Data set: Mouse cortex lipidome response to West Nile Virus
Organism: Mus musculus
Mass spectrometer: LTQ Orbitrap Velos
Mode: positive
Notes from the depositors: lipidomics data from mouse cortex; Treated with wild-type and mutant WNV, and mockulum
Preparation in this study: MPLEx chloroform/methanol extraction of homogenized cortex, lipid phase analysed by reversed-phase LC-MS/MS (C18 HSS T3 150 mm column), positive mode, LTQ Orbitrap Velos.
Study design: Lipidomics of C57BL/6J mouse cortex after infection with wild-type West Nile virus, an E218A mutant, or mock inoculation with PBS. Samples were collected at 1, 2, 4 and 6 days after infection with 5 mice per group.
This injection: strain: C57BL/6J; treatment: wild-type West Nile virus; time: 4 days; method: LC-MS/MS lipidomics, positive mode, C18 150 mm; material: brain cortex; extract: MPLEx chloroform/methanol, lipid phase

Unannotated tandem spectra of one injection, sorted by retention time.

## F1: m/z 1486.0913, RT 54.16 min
mz <- c(754.779, 753.681, 736.638, 755.853, 737.793, 1119.284, 735.514, 1120.341, 748.694, 571.803, 1469.419, 738.862, 694.587, 939.946, 752.974, 751.279, 815.419, 874.656)
h <- c(10000, 8696, 8179, 8071, 7720, 7417, 4443, 4275, 2747, 2261, 2220, 1401, 1179, 1175, 1169, 1129, 689, 603)

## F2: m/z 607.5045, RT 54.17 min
mz <- c(279.239, 267.308, 531.530, 225.182, 341.171, 171.189, 233.281, 547.120, 257.171, 173.155, 389.301, 303.248, 283.232, 325.308, 536.014, 589.944, 133.034, 551.529)
h <- c(10000, 1445, 1266, 1157, 1061, 996, 697, 695, 638, 627, 497, 493, 491, 424, 395, 393, 392, 382)

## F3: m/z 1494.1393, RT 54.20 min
mz <- c(760.622, 734.583, 748.643, 774.640, 761.670, 944.755, 945.727, 943.620, 1435.151, 732.637, 731.651, 917.653, 762.611, 845.767, 733.719, 819.764, 759.612)
h <- c(10000, 9502, 1537, 1312, 1047, 916, 768, 629, 573, 450, 402, 396, 324, 281, 272, 238, 209)

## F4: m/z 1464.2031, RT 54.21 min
mz <- c(732.714, 915.809, 731.669, 916.731, 914.696, 733.847, 734.641, 746.579, 917.766, 856.512, 1404.375, 715.383)
h <- c(10000, 9175, 9067, 6367, 5518, 4900, 2075, 1198, 1077, 1035, 695, 272)

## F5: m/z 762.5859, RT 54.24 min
mz <- c(184.010, 184.976, 186.029)
h <- c(10000, 2607, 1005)

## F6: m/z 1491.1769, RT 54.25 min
mz <- c(943.606, 760.569, 731.615, 756.588, 774.661, 757.602, 745.742, 1432.221, 944.417, 573.582, 914.745)
h <- c(10000, 7275, 4473, 1124, 770, 381, 377, 271, 252, 231, 202)

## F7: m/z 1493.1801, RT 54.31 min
mz <- c(944.681, 943.650, 761.618, 760.632, 731.612, 732.627, 945.670, 762.582, 733.637, 775.669, 774.533, 776.644, 714.499, 746.704, 713.703, 745.681, 915.833)
h <- c(10000, 6235, 5732, 4529, 4329, 4004, 3035, 1285, 1028, 963, 465, 328, 258, 223, 217, 211, 204)

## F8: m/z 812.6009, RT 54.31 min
mz <- c(184.023, 185.044, 186.029, 714.463, 498.444)
h <- c(10000, 2559, 1058, 380, 216)

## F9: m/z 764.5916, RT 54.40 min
mz <- c(184.073, 186.077, 185.077, 187.081, 125.000)
h <- c(10000, 4297, 4199, 1010, 339)

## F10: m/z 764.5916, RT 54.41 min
mz <- c(184.003, 186.121, 185.037, 187.086, 623.512, 579.760, 609.438)
h <- c(10000, 4253, 2935, 984, 751, 425, 352)

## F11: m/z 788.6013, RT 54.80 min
mz <- c(183.951, 185.058, 185.963, 603.669, 212.149, 523.506, 743.938, 690.545, 651.801, 608.641)
h <- c(10000, 2252, 1219, 583, 375, 322, 278, 268, 227, 208)

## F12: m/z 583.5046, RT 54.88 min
mz <- c(565.546, 451.385, 331.157, 341.359, 365.343, 355.432, 205.169, 239.136, 193.079, 398.463, 271.161, 485.100)
h <- c(10000, 7930, 5585, 5246, 3697, 3325, 3289, 3189, 3120, 3081, 2485, 1336)

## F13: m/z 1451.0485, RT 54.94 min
mz <- c(726.562, 725.616, 364.302, 724.700, 727.595, 365.339, 948.903, 949.900, 366.218, 585.640, 707.568, 485.362, 584.439, 658.488, 946.806, 363.266, 1305.697, 566.617)
h <- c(10000, 9146, 4424, 4165, 3379, 2917, 2820, 2050, 1852, 1716, 1111, 1033, 876, 698, 580, 536, 498, 458)

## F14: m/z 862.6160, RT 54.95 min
mz <- c(184.034, 185.084, 186.053, 775.708, 655.750, 677.691, 782.780, 620.489, 517.294, 256.117, 550.490)
h <- c(10000, 1544, 620, 558, 512, 485, 434, 337, 275, 256, 229)

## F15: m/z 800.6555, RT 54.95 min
mz <- c(184.073, 198.088, 185.076, 186.078, 659.518, 124.999, 677.534, 385.270, 164.008, 146.982, 621.177, 783.616, 253.740)
h <- c(10000, 5820, 2264, 751, 669, 361, 334, 308, 275, 245, 210, 201, 201)

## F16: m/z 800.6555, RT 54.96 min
mz <- c(757.611, 198.088, 782.842, 185.014, 658.370, 676.549, 756.656, 758.692, 416.289, 659.749, 184.055, 741.502, 740.696)
h <- c(10000, 8896, 6772, 2482, 2241, 1998, 1957, 1836, 1774, 1595, 1271, 611, 428)

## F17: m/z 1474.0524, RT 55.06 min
mz <- c(750.676, 724.645, 972.875, 390.385, 364.342, 361.326, 782.695, 609.713, 749.624, 706.692, 1333.139, 387.438, 583.602, 484.487, 948.656, 346.742, 810.688)
h <- c(10000, 5117, 2025, 1693, 1542, 1130, 612, 611, 600, 521, 518, 489, 432, 275, 238, 232, 223)

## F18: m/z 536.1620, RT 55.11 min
mz <- c(299.061, 281.051, 149.045, 415.036, 344.976, 359.028, 167.055, 221.084, 223.063, 341.017, 239.095, 326.965, 225.043, 355.070, 503.107, 147.066)
h <- c(10000, 7314, 5483, 4807, 2352, 1592, 1387, 1284, 1123, 981, 583, 501, 404, 257, 254, 235)

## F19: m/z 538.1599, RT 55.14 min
mz <- c(301.058, 149.045, 299.061, 417.034, 283.048, 281.050, 300.062, 346.973, 282.051, 151.041, 167.055, 361.025, 221.084, 150.043, 343.015, 344.975, 416.036, 415.034)
h <- c(10000, 9370, 8833, 8110, 6841, 6519, 4121, 3384, 2981, 2462, 2183, 2120, 1382, 1348, 1338, 1328, 1252, 1155)

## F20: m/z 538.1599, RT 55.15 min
mz <- c(521.108, 505.104, 283.000, 281.006, 282.095)
h <- c(10000, 3320, 1000, 709, 324)

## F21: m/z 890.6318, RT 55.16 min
mz <- c(808.670, 847.563, 705.714, 651.559, 749.565, 603.677, 292.130, 604.612, 872.686, 623.701, 820.579, 848.796, 605.472, 620.702)
h <- c(10000, 3074, 3003, 2130, 1835, 1003, 983, 660, 589, 405, 336, 289, 279, 236)

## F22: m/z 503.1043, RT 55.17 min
mz <- c(149.045, 299.061, 281.051, 344.975, 415.035, 167.055, 359.028, 221.084, 341.017, 239.094, 326.964, 147.065)
h <- c(10000, 6953, 5088, 4241, 3540, 2330, 1792, 1777, 1093, 968, 910, 419)

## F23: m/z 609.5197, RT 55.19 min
mz <- c(591.639, 305.256, 535.708, 225.163, 273.297, 285.234, 203.238, 367.289, 141.162, 161.065, 512.112, 407.432, 517.600, 187.174, 207.129, 213.087, 581.398, 209.105)
h <- c(10000, 6079, 5012, 4395, 4395, 4383, 4095, 3648, 3615, 3540, 3437, 3433, 2852, 2850, 2591, 2160, 2047, 1984)

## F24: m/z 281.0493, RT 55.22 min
mz <- c(263.273, 245.309)
h <- c(10000, 1470)

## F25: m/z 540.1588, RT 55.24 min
mz <- c(301.058, 283.047, 149.044, 419.031, 151.041, 303.056, 302.059, 285.045, 300.061, 299.061, 284.048, 417.033, 281.050, 282.050, 418.034, 346.973, 150.043, 348.970)
h <- c(10000, 7217, 6606, 6104, 4932, 4187, 3430, 3076, 2878, 2483, 2429, 2324, 2137, 2109, 2107, 1993, 1852, 1752)

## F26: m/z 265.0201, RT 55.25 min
mz <- c(265.019, 254.962, 249.994, 247.241, 222.976, 97.101, 248.988)
h <- c(10000, 124, 85, 70, 67, 53, 53)

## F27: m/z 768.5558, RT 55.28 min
mz <- c(627.546, 588.758, 265.283, 264.280, 587.884, 606.801, 266.241, 605.741, 590.736, 586.870, 670.818, 341.375, 589.773, 445.500, 576.279)
h <- c(10000, 3579, 1477, 1300, 1251, 1152, 872, 809, 733, 568, 379, 342, 314, 259, 203)

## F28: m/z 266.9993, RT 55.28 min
mz <- c(249.297, 154.182, 209.154, 168.932, 135.104, 213.118, 170.123, 123.105, 185.201, 147.177, 181.019)
h <- c(10000, 4715, 4619, 3466, 2257, 2147, 1899, 1874, 1774, 1334, 1131)

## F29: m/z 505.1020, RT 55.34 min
mz <- c(149.044, 346.973, 301.058, 299.061, 283.047, 281.050, 151.041, 417.033, 167.055, 344.975, 300.061, 361.025, 221.084, 150.043, 345.975, 282.051, 328.962, 343.014)
h <- c(10000, 4133, 3840, 3225, 2854, 2812, 2749, 2727, 2097, 1658, 1586, 1327, 1255, 1202, 1063, 1022, 922, 821)

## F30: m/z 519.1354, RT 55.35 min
mz <- c(299.060, 149.044, 281.050, 344.975, 167.055, 221.083, 225.041, 359.026, 326.964, 341.015, 415.029, 159.865, 283.027, 119.090, 133.839, 236.006, 403.332, 291.028)
h <- c(10000, 8169, 7275, 3411, 1694, 1649, 1375, 1215, 867, 681, 657, 498, 483, 407, 395, 395, 390, 370)

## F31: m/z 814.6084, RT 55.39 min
mz <- c(184.073, 185.077, 186.077, 125.000, 187.081, 127.004)
h <- c(10000, 3872, 3752, 864, 757, 296)

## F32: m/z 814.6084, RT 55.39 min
mz <- c(184.045, 185.067, 185.978, 772.098, 673.529, 186.997, 716.471, 606.685, 549.676)
h <- c(10000, 3499, 3128, 1601, 1262, 1072, 715, 566, 359)

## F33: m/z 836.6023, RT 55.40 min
mz <- c(183.989, 777.617, 651.585, 341.288, 775.805, 776.494)
h <- c(10000, 1770, 774, 336, 280, 262)

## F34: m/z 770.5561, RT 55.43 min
mz <- c(629.576, 628.571, 184.022, 711.597, 727.740, 627.579)
h <- c(10000, 1453, 1321, 718, 553, 431)

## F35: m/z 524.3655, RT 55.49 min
mz <- c(184.073, 104.107, 524.370, 268.263, 283.282, 282.278, 269.266, 506.359, 286.293, 285.290, 299.305, 300.309, 267.280)
h <- c(10000, 4757, 1393, 1055, 1022, 898, 895, 585, 435, 431, 415, 408, 269)

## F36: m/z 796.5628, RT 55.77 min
mz <- c(184.073, 655.544, 651.505, 652.515, 146.981, 508.187, 207.214, 249.875, 128.952, 331.383, 201.843, 110.956)
h <- c(10000, 1411, 1160, 1088, 851, 585, 515, 475, 457, 455, 409, 403)

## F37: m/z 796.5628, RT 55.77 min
mz <- c(655.570, 653.540, 654.560, 627.603, 652.839, 184.052, 656.403, 740.483)
h <- c(10000, 2786, 2097, 809, 740, 260, 252, 204)

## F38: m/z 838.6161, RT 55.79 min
mz <- c(184.027, 627.567, 185.087, 653.526, 628.806, 666.596, 718.244, 488.314, 741.589, 572.524, 740.728)
h <- c(10000, 2479, 2434, 1493, 1201, 731, 546, 437, 347, 340, 228)

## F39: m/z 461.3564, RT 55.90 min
mz <- c(149.023, 295.757, 121.064, 326.168, 326.730, 389.029, 331.672, 387.174, 358.183, 249.773)
h <- c(10000, 410, 398, 367, 360, 353, 343, 340, 306, 298)

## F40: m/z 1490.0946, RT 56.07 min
mz <- c(604.562, 603.596, 745.590, 744.574, 605.574, 746.577)
h <- c(10000, 8003, 7812, 5161, 4604, 3782)

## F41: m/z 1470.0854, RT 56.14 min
mz <- c(184.073, 1297.959, 185.078, 651.507, 1403.131, 363.284, 125.000, 603.536, 1017.929, 106.861, 1086.334, 539.935, 671.962, 748.383, 1174.709, 803.773, 437.460, 1096.307)
h <- c(10000, 2275, 1163, 925, 814, 756, 715, 699, 664, 652, 634, 626, 603, 574, 569, 565, 556, 535)

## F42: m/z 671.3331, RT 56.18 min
mz <- c(654.297, 295.320, 297.327, 296.263, 653.343, 342.005, 340.137, 341.041, 278.211, 277.178)
h <- c(10000, 4717, 1824, 1777, 1671, 1514, 886, 645, 284, 278)

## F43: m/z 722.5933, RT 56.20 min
mz <- c(184.026, 185.059, 186.067, 482.383)
h <- c(10000, 1749, 814, 228)

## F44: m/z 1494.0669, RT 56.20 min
mz <- c(720.641, 774.647, 721.625, 775.669, 788.699, 734.651, 957.751, 789.679, 735.646, 1435.247, 719.657, 958.765, 1436.245, 627.712, 903.663, 769.677, 776.665, 768.443)
h <- c(10000, 6836, 3049, 2651, 1558, 1333, 1129, 759, 456, 440, 413, 401, 400, 342, 331, 323, 311, 299)

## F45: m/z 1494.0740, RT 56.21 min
mz <- c(720.618, 774.610, 788.711, 734.605, 718.656, 957.780, 775.609, 719.563, 776.704, 1435.208, 790.691, 789.659, 721.644, 760.587, 768.753, 732.658, 733.752, 903.601)
h <- c(10000, 8018, 1797, 1351, 1304, 1281, 1238, 959, 366, 338, 299, 264, 249, 237, 237, 236, 224, 217)

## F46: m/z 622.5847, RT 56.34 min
mz <- c(566.411, 434.183, 335.261, 524.340, 294.743, 274.139, 397.387)
h <- c(10000, 7784, 5387, 4950, 3722, 1992, 1797)

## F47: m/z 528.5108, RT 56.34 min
mz <- c(262.259, 284.406, 336.475)
h <- c(10000, 1833, 311)

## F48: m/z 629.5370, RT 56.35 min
mz <- c(342.324, 343.297, 341.363, 270.201, 269.228, 629.540, 203.153, 271.212, 204.145, 344.270)
h <- c(10000, 5688, 5337, 678, 499, 482, 298, 278, 253, 243)

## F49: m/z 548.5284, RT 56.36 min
mz <- c(263.256, 262.253, 264.259, 281.266, 280.263, 251.256, 282.270, 250.252, 530.519, 548.531, 252.259, 285.297)
h <- c(10000, 6377, 3914, 2666, 1586, 1193, 974, 872, 488, 447, 444, 325)

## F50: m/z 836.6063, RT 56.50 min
mz <- c(183.975, 651.520, 777.612, 738.659, 776.600, 552.413)
h <- c(10000, 6777, 1213, 472, 382, 318)

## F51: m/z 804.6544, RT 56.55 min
mz <- c(624.702, 642.623, 626.768, 597.460, 649.693, 732.707, 596.800, 253.195)
h <- c(10000, 2412, 986, 940, 709, 558, 503, 353)

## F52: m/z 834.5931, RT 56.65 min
mz <- c(775.580, 651.711, 791.463, 184.049, 816.628, 762.783, 649.702, 654.401)
h <- c(10000, 2512, 1038, 900, 389, 340, 307, 240)

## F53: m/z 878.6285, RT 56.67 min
mz <- c(835.221, 860.579, 737.635, 736.648, 452.407, 371.080, 694.535, 557.422, 572.481)
h <- c(10000, 9774, 6049, 5808, 5524, 4641, 4545, 4012, 1671)

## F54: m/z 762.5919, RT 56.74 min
mz <- c(183.980, 582.774, 185.042, 186.022, 479.440)
h <- c(10000, 483, 349, 249, 211)

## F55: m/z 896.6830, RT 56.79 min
mz <- c(809.703, 711.504, 878.533, 612.215, 798.718, 207.892, 826.655, 506.178, 745.125, 592.281, 651.542, 566.288, 717.060, 260.058, 836.548, 649.703, 742.141, 713.628)
h <- c(10000, 7683, 6203, 5298, 4278, 3711, 3434, 3321, 3183, 3086, 2649, 2463, 2463, 2289, 2210, 1814, 1761, 1658)

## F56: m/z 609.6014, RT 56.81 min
mz <- c(551.653, 537.532, 591.534, 423.347, 241.136, 553.430, 328.209, 369.304, 483.435, 518.188, 263.270, 355.258, 307.181, 197.254, 356.963, 287.274, 466.360, 325.218)
h <- c(10000, 8649, 6815, 5385, 1367, 1257, 1024, 902, 893, 795, 791, 757, 757, 744, 664, 646, 605, 598)

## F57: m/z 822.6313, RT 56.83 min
mz <- c(184.051, 763.593, 660.774, 642.753, 340.103, 764.310, 262.239, 734.937, 462.424, 813.193, 494.449, 681.625, 804.860, 408.663, 402.330, 645.374, 663.685, 760.952)
h <- c(10000, 9187, 8072, 3880, 2431, 2427, 2017, 1930, 1593, 1591, 1173, 1102, 1063, 995, 946, 932, 820, 800)

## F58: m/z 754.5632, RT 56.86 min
mz <- c(365.254, 364.273, 390.322, 366.251, 389.312, 736.597, 391.323, 735.570, 613.605, 497.346, 266.266, 267.243, 469.293, 711.583)
h <- c(10000, 9722, 4807, 3208, 2712, 2659, 2235, 2051, 1818, 281, 269, 243, 222, 213)

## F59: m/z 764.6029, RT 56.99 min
mz <- c(183.988, 184.998, 186.003)
h <- c(10000, 2896, 1023)

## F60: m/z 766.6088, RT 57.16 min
mz <- c(184.073, 186.077, 185.077, 187.081, 125.000)
h <- c(10000, 4380, 4031, 1002, 397)

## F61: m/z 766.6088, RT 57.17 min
mz <- c(183.991, 185.128, 186.076, 625.766, 187.167, 611.743, 586.690, 762.631, 723.603, 365.117, 188.052)
h <- c(10000, 8428, 4963, 1235, 867, 435, 383, 356, 226, 214, 209)

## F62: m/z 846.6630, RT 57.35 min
mz <- c(705.543, 788.774, 791.161, 828.724, 759.730, 607.568, 418.958, 829.326, 564.075, 241.926)
h <- c(10000, 4731, 2576, 2522, 2300, 2188, 1360, 864, 720, 607)

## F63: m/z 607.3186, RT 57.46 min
mz <- c(607.320, 280.117, 279.114, 281.120, 223.051, 272.208, 224.055, 298.127, 337.181, 271.205, 495.194, 336.178, 344.089, 241.062, 299.129, 297.124, 159.080, 273.211)
h <- c(10000, 6416, 5288, 3262, 1381, 1261, 1129, 1124, 979, 949, 890, 886, 842, 814, 784, 716, 714, 705)

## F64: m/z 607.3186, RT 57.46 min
mz <- c(551.279, 280.166, 279.159, 550.282, 265.288, 337.217, 336.121, 495.316, 281.191, 335.134, 494.152, 242.157, 298.108, 297.152, 344.128, 240.833, 354.261, 493.142)
h <- c(10000, 7426, 5409, 3889, 2745, 2680, 2639, 2629, 2528, 2502, 2475, 2401, 2217, 1918, 1618, 1449, 1412, 1320)

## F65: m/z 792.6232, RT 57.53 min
mz <- c(184.073, 186.077, 185.077, 187.081, 125.000)
h <- c(10000, 4268, 4111, 945, 253)

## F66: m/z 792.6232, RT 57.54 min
mz <- c(184.029, 651.597, 184.984, 186.048, 186.999, 749.548, 527.447, 652.625, 637.706, 694.282)
h <- c(10000, 6646, 5630, 4819, 1552, 1504, 342, 322, 312, 231)

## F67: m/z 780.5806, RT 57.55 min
mz <- c(618.514, 600.581, 639.578, 603.000, 656.696, 475.272, 588.827)
h <- c(10000, 9087, 5508, 2238, 1812, 1726, 497)

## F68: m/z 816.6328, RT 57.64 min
mz <- c(184.022, 773.533, 185.110, 675.633, 186.022, 774.207, 551.468, 799.005, 797.108, 367.227, 640.315, 693.525, 756.585, 745.209, 492.456, 676.503, 812.350)
h <- c(10000, 4365, 3054, 2081, 1805, 1040, 623, 513, 505, 486, 473, 394, 388, 288, 269, 229, 223)

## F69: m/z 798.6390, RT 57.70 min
mz <- c(755.583, 657.572, 675.679, 414.408, 756.433, 618.703, 616.664, 505.256, 183.989, 783.042, 780.725, 620.867, 617.628)
h <- c(10000, 1660, 936, 677, 561, 558, 368, 364, 286, 235, 228, 220, 217)

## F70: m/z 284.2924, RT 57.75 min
mz <- c(139.029, 83.006)
h <- c(10000, 3757)

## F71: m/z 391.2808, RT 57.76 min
mz <- c(391.279, 293.302, 292.299)
h <- c(10000, 4460, 1344)

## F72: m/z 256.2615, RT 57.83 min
mz <- c(158.171, 238.281, 177.203, 81.100, 69.047)
h <- c(10000, 7056, 5674, 5127, 2986)

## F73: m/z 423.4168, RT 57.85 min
mz <- c(369.381, 349.379, 331.377, 351.353)
h <- c(10000, 1263, 504, 458)

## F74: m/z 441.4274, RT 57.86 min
mz <- c(423.466, 369.388, 432.849, 147.056, 285.273, 184.015, 289.242, 301.142, 288.118)
h <- c(10000, 4377, 1619, 959, 898, 842, 530, 271, 262)
